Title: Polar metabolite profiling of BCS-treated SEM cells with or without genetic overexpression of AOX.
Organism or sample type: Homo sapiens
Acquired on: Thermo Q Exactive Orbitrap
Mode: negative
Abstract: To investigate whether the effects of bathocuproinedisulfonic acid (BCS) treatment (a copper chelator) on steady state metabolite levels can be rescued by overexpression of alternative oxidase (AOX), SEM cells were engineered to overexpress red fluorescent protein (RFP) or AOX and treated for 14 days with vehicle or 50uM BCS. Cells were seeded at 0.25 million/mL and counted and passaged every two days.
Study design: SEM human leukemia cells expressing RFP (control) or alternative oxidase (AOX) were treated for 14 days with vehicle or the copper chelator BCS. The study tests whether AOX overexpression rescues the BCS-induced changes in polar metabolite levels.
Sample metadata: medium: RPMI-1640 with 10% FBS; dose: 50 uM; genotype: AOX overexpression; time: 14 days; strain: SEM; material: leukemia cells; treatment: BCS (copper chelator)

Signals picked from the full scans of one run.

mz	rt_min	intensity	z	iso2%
381.049	8.00	9.4e5	-	-
380.052	8.00	2.9e5	-	-
378.049	8.00	2.2e5	-	-
362.054	8.00	1.4e5	-	-
160.991	8.00	1.1e5	-	-
377.053	8.00	1.0e5	-	-
366.996	8.00	9.4e4	-	-
393.049	8.00	8.4e4	-	-
226.987	8.00	7.1e4	-	-
379.032	8.00	5.4e4	-	-
170.028	8.00	4.9e4	-	-
362.041	8.02	4.8e5	-	-
344.978	8.02	5.6e4	-	-
71.014	8.03	2.9e5	-	-
373.063	8.03	2.6e5	-	-
220.983	8.03	2.4e5	-	-
173.093	8.03	6.5e4	-	-
361.058	8.03	5.7e4	-	-
144.030	8.03	5.4e4	-	-
361.022	8.03	5.2e4	-	-
349.014	8.05	3.5e5	1	-
337.047	8.06	3.9e5	-	-
197.808	8.06	3.1e5	-	-
259.984	8.06	2.1e5	-	-
377.034	8.06	1.9e5	-	-
305.024	8.06	1.8e5	-	-
382.051	8.06	1.5e5	-	-
258.023	8.06	1.4e5	-	-
367.070	8.06	1.4e5	-	-
396.971	8.06	1.2e5	-	-
258.985	8.06	1.1e5	-	-
394.009	8.06	7.1e4	-	-
229.986	8.06	6.6e4	-	-
294.008	8.06	5.0e4	-	-
395.044	8.07	1.1e5	-	-
257.041	8.07	8.3e4	-	-
359.048	8.07	5.9e4	-	-
349.039	8.08	7.1e5	1	-
167.021	8.08	3.6e5	-	-
163.017	8.08	3.4e5	-	-
195.051	8.08	3.1e5	-	-
266.998	8.08	2.3e5	-	-
331.054	8.08	1.3e5	-	-
103.000	8.08	1.1e5	-	-
535.053	8.08	9.6e4	1	-
374.113	8.08	8.0e4	-	-
421.074	8.08	6.0e4	-	-
291.053	8.10	2.6e5	1	-
290.057	8.10	5.0e4	-	-
211.001	8.11	5.5e5	-	-
369.013	8.11	3.1e5	1	-
329.073	8.11	2.2e5	-	-
353.036	8.11	1.9e5	-	-
315.033	8.11	1.9e5	-	-
173.082	8.11	1.5e5	-	-
446.990	8.11	1.1e5	1	-
133.014	8.11	1.0e5	-	-
189.021	8.11	8.9e4	-	-
222.981	8.11	8.6e4	-	-
365.013	8.11	8.0e4	-	-
431.031	8.11	6.7e4	-	-
507.010	8.11	6.6e4	-	-
266.002	8.11	6.3e4	-	-
366.057	8.11	6.3e4	-	-
102.976	8.11	5.0e4	-	-
364.991	8.13	5.1e5	-	-
259.984	8.13	3.3e5	-	-
299.062	8.13	2.3e5	-	-
260.992	8.13	1.9e5	-	-
275.013	8.13	1.8e5	-	-
357.056	8.13	1.3e5	-	-
321.045	8.13	1.2e5	-	-
276.987	8.13	1.2e5	-	-
364.057	8.13	1.1e5	-	-
262.062	8.13	1.1e5	-	-
247.027	8.13	6.4e4	-	-
336.062	8.15	7.8e5	-	-
263.058	8.15	3.7e5	1	-
426.937	8.15	2.1e5	-	-
293.069	8.15	8.0e4	-	-
418.995	8.15	5.8e4	-	-
308.067	8.16	1.0e6	-	-
365.054	8.16	4.0e5	-	-
163.032	8.16	3.9e5	-	-
339.075	8.16	3.9e5	1	-
380.986	8.16	3.3e5	1	-
195.811	8.16	2.8e5	-	-
357.068	8.16	2.6e5	1	-
341.019	8.16	2.1e5	-	-
362.993	8.16	2.0e5	-	-
199.805	8.16	1.8e5	-	-
132.868	8.16	1.3e5	-	-
351.056	8.16	9.8e4	-	-
350.976	8.16	9.7e4	-	-
383.065	8.16	8.9e4	-	-
338.078	8.16	8.6e4	-	-
325.059	8.16	7.0e4	-	-
157.037	8.16	6.8e4	-	-
226.904	8.16	6.0e4	-	-
345.068	8.16	5.5e4	-	-
84.009	8.16	5.1e4	-	-
351.074	8.18	5.6e4	-	-
87.009	8.18	1.1e6	-	-
213.982	8.18	6.0e5	-	-
177.040	8.18	5.1e5	-	-
230.998	8.18	1.8e5	-	-
227.006	8.18	1.6e5	-	-
161.026	8.18	1.3e5	-	-
313.023	8.18	1.3e5	-	-
189.040	8.18	8.5e4	-	-
369.068	8.18	7.7e4	-	-
192.988	8.18	7.5e4	-	-
249.171	8.18	6.9e4	-	-
431.057	8.18	6.7e4	-	-
163.004	8.18	6.3e4	-	-
229.012	8.18	6.1e4	-	-
561.988	8.18	5.8e4	-	-
196.065	8.18	5.2e4	-	-
535.005	8.18	4.9e4	-	-
353.054	8.20	5.9e5	1	-
350.054	8.20	1.6e5	-	-
349.057	8.20	6.7e4	-	-
71.014	8.21	5.0e5	-	-
241.012	8.21	2.0e5	-	-
303.002	8.21	1.7e5	-	-
352.056	8.21	1.4e5	-	-
271.067	8.21	1.3e5	-	-
227.015	8.21	1.2e5	-	-
338.973	8.21	1.1e5	-	-
325.095	8.21	1.1e5	-	-
353.088	8.21	1.1e5	-	-
589.031	8.21	9.3e4	-	-
227.087	8.21	9.1e4	-	-
382.965	8.21	8.9e4	-	-
405.007	8.21	8.0e4	-	-
321.064	8.21	7.7e4	-	-
563.045	8.21	7.5e4	-	-
643.005	8.21	7.3e4	-	-
315.057	8.21	6.8e4	-	-
108.004	8.21	6.5e4	-	-
269.014	8.21	6.2e4	-	-
333.062	8.21	5.6e4	-	-
246.020	8.23	1.5e5	-	-
228.010	8.23	1.0e5	-	-
352.071	8.23	7.7e4	-	-
124.988	8.23	3.0e5	-	-
217.048	8.23	2.9e5	-	-
72.993	8.23	1.8e5	-	-
185.969	8.23	1.8e5	-	-
342.980	8.23	1.5e5	-	-
567.050	8.23	1.5e5	-	-
181.072	8.23	1.3e5	-	-
319.995	8.23	1.2e5	-	-
638.998	8.23	8.1e4	-	-
437.071	8.23	5.1e4	-	-
239.004	8.25	2.8e5	-	-
112.988	8.26	1.1e6	1	-
249.025	8.26	9.1e5	-	-
309.046	8.26	7.4e5	1	-
228.009	8.26	5.6e5	-	-
281.051	8.26	4.7e5	-	-
212.002	8.26	4.3e5	-	-
152.996	8.26	1.8e5	-	-
323.043	8.26	1.8e5	-	-
334.058	8.26	1.5e5	-	-
808.122	8.26	1.5e5	-	-
351.038	8.26	1.1e5	-	-
343.052	8.26	1.1e5	-	-
403.556	8.26	1.1e5	-	-
307.989	8.26	1.1e5	-	-
277.056	8.26	1.0e5	-	-
210.034	8.26	9.8e4	-	-
356.999	8.26	9.5e4	-	-
229.959	8.26	9.5e4	-	-
219.045	8.26	9.2e4	-	-
238.007	8.26	9.1e4	-	-
146.867	8.26	7.6e4	-	-
243.009	8.26	7.4e4	-	-
172.025	8.26	7.3e4	-	-
322.046	8.26	6.5e4	-	-
230.986	8.26	5.5e4	-	-
319.048	8.26	5.3e4	-	-
322.980	8.26	5.0e4	-	-
289.037	8.28	4.0e5	1	-
105.019	8.28	1.1e6	-	-
174.041	8.28	4.0e5	-	-
130.889	8.28	1.4e5	-	-
288.041	8.28	9.5e4	-	-
513.025	8.28	8.0e4	-	-
291.008	8.28	7.4e4	-	-
316.036	8.28	6.2e4	-	-
466.011	8.28	5.6e4	-	-
311.062	8.28	5.6e4	-	-
305.032	8.28	5.3e4	-	-
196.986	8.31	8.1e5	-	-
92.928	8.31	5.6e5	-	-
244.023	8.31	4.6e5	-	-
94.925	8.31	3.7e5	-	-
246.057	8.31	2.7e5	-	-
245.007	8.31	2.4e5	-	-
198.983	8.31	2.3e5	-	-
317.032	8.31	1.9e5	-	-
294.994	8.31	1.8e5	-	-
222.992	8.31	1.7e5	-	-
88.040	8.31	1.6e5	-	-
344.031	8.31	1.4e5	-	-
178.975	8.31	1.4e5	-	-
214.012	8.31	1.2e5	-	-
250.029	8.31	1.1e5	-	-
88.012	8.31	1.1e5	-	-
244.985	8.31	9.8e4	-	-
381.085	8.31	9.4e4	-	-
248.054	8.31	9.1e4	-	-
333.027	8.31	8.7e4	-	-
346.030	8.31	8.4e4	-	-
247.004	8.31	8.2e4	-	-
134.865	8.31	7.9e4	-	-
339.047	8.31	7.4e4	-	-
108.902	8.31	6.9e4	-	-
327.017	8.31	6.6e4	-	-
310.998	8.31	6.2e4	-	-
320.034	8.31	5.8e4	-	-
293.997	8.31	5.8e4	-	-
282.055	8.31	5.8e4	-	-
235.027	8.31	5.3e4	-	-
182.988	8.33	7.7e5	-	-
179.056	8.33	3.2e5	-	-
371.047	8.33	1.9e5	-	-
160.025	8.33	1.0e5	-	-
299.022	8.33	1.0e5	-	-
86.001	8.33	9.3e4	-	-
131.024	8.33	8.5e4	-	-
280.983	8.33	7.9e4	-	-
275.041	8.33	7.4e4	-	-
317.014	8.33	7.3e4	-	-
438.968	8.33	6.9e4	-	-
405.047	8.33	6.0e4	-	-
243.974	8.33	5.8e4	-	-
251.004	8.33	5.7e4	-	-
375.999	8.33	5.6e4	-	-
293.052	8.33	5.3e4	-	-
239.926	8.33	4.9e4	-	-
145.062	8.36	6.6e5	-	-
345.027	8.36	6.1e5	-	-
144.969	8.36	5.1e5	-	-
390.036	8.36	4.2e5	-	-
379.033	8.36	3.4e5	1	-
319.031	8.36	2.9e5	-	-
158.993	8.36	2.2e5	-	-
378.036	8.36	1.2e5	-	-
138.015	8.36	1.1e5	-	-
135.945	8.36	1.0e5	-	-
132.868	8.36	1.0e5	-	-
296.015	8.36	8.3e4	-	-
191.039	8.36	7.6e4	-	-
84.009	8.36	7.5e4	-	-
148.994	8.36	6.9e4	-	-
314.025	8.36	5.8e4	-	-
385.051	8.36	5.0e4	-	-
305.015	8.38	1.0e5	-	-
88.004	8.38	4.8e5	-	-
405.028	8.38	1.4e5	-	-
361.022	8.38	1.1e5	-	-
358.016	8.38	8.5e4	1	-
157.051	8.41	1.3e5	-	-
397.043	8.41	7.1e4	-	-
297.023	8.41	6.3e4	-	-
221.082	8.43	6.8e4	-	-
351.020	8.43	5.2e4	-	-
230.986	8.43	5.1e4	-	-
664.120	8.46	1.3e5	-	-
226.018	8.46	1.3e5	-	-
199.098	8.46	1.1e5	-	-
137.024	8.46	1.0e5	-	-
123.902	8.46	6.9e4	-	-
200.174	8.46	6.3e4	-	-
235.061	8.46	5.5e4	-	-
380.064	8.48	1.5e5	-	-
123.015	8.48	1.1e5	-	-
201.113	8.48	9.7e4	-	-
134.046	8.48	8.7e4	-	-
297.883	8.48	8.1e4	-	-
172.025	8.48	6.0e4	-	-
281.028	8.48	4.8e4	-	-
139.985	8.51	4.3e5	-	-
293.176	8.51	3.1e5	-	-
166.054	8.51	2.9e5	-	-
143.071	8.51	2.0e5	-	-
249.150	8.51	1.3e5	-	-
215.033	8.51	1.1e5	-	-
113.061	8.51	7.9e4	-	-
578.949	8.51	7.6e4	-	-
207.023	8.51	5.7e4	-	-
100.986	8.51	5.3e4	-	-
167.038	8.51	5.2e4	-	-
211.098	8.51	5.0e4	-	-
295.885	8.53	8.5e4	-	-
546.958	8.53	6.0e4	1	-
562.954	8.53	5.6e4	-	-
110.025	8.53	2.1e5	-	-
146.025	8.53	8.7e4	-	-
372.971	8.53	8.3e4	-	-
390.982	8.53	8.0e4	-	-
99.045	8.53	7.4e4	-	-
231.051	8.53	6.0e4	-	-
305.051	8.53	5.9e4	-	-
219.015	8.53	5.8e4	-	-
199.170	8.56	4.7e5	-	-
327.057	8.56	7.4e4	-	-
135.045	8.56	6.2e4	-	-
189.077	8.56	5.2e4	-	-
81.046	8.56	5.1e4	-	-
380.066	8.58	9.9e5	-	-
334.046	8.58	7.1e5	-	-
381.049	8.58	7.0e5	-	-
408.061	8.58	4.4e5	-	-
259.986	8.58	3.4e5	-	-
307.048	8.58	3.3e5	-	-
379.069	8.58	2.8e5	-	-
362.993	8.58	2.5e5	-	-
426.070	8.58	2.4e5	-	-
378.050	8.58	2.0e5	-	-
260.992	8.58	1.9e5	-	-
362.041	8.58	1.8e5	-	-
275.013	8.58	1.7e5	-	-
426.937	8.58	1.7e5	-	-
351.039	8.58	1.5e5	-	-
406.044	8.58	1.4e5	-	-
390.049	8.58	1.4e5	-	-
320.999	8.58	1.3e5	-	-
427.053	8.58	1.2e5	-	-
350.976	8.58	1.2e5	-	-
407.063	8.58	1.1e5	-	-
309.047	8.58	1.1e5	-	-
291.036	8.58	9.9e4	-	-
352.072	8.58	7.1e4	-	-
424.055	8.58	6.8e4	-	-
375.038	8.58	6.5e4	-	-
410.046	8.58	6.3e4	-	-
234.158	8.58	5.0e4	-	-
302.052	8.58	4.9e4	-	-
304.067	8.58	4.9e4	-	-
112.988	8.59	8.1e5	-	-
80.965	8.59	5.7e5	-	-
155.000	8.59	3.0e5	-	-
254.015	8.59	1.4e5	-	-
198.986	8.59	1.1e5	-	-
200.020	8.59	1.0e5	-	-
108.004	8.59	9.6e4	-	-
129.030	8.59	9.5e4	-	-
114.056	8.59	8.3e4	-	-
159.103	8.59	7.8e4	-	-
162.041	8.59	6.7e4	-	-
109.041	8.59	6.3e4	-	-
122.033	8.59	6.2e4	-	-
464.991	8.59	5.3e4	-	-
201.077	8.59	5.2e4	-	-
153.092	8.59	5.2e4	-	-
225.150	8.59	5.0e4	-	-
251.017	8.59	4.9e4	-	-
423.039	8.61	8.8e4	-	-
348.029	8.61	7.4e4	-	-
143.108	8.61	9.0e5	-	-
151.004	8.61	1.3e5	-	-
197.977	8.61	1.1e5	-	-
118.041	8.61	8.7e4	-	-
561.970	8.61	8.7e4	-	-
155.035	8.61	7.1e4	-	-
166.999	8.61	6.7e4	-	-
100.004	8.61	5.8e4	-	-
197.913	8.61	5.1e4	-	-
118.051	8.64	6.4e5	-	-
308.099	8.64	2.3e5	1	-
323.062	8.64	1.5e5	1	-
201.982	8.64	1.3e5	-	-
173.082	8.64	1.1e5	-	-
215.056	8.64	8.3e4	-	-
152.981	8.64	7.3e4	-	-
125.061	8.64	6.8e4	-	-
96.009	8.64	6.0e4	-	-
174.017	8.64	5.6e4	-	-
198.060	8.64	5.3e4	-	-
129.014	8.64	5.0e4	-	-
441.049	8.66	5.1e4	-	-
387.018	8.66	4.8e4	-	-
130.051	8.66	4.2e5	-	-
123.061	8.66	3.9e5	-	-
127.999	8.66	2.0e5	-	-
150.002	8.66	1.2e5	-	-
143.035	8.66	1.2e5	-	-
123.009	8.66	1.2e5	-	-
137.036	8.66	1.1e5	-	-
125.024	8.66	1.0e5	-	-
233.067	8.66	6.8e4	-	-
564.953	8.66	6.3e4	-	-
343.029	8.66	6.3e4	-	-
168.984	8.66	6.0e4	-	-
74.025	8.66	5.4e4	-	-
229.144	8.66	5.2e4	-	-
413.076	8.68	8.4e4	-	-
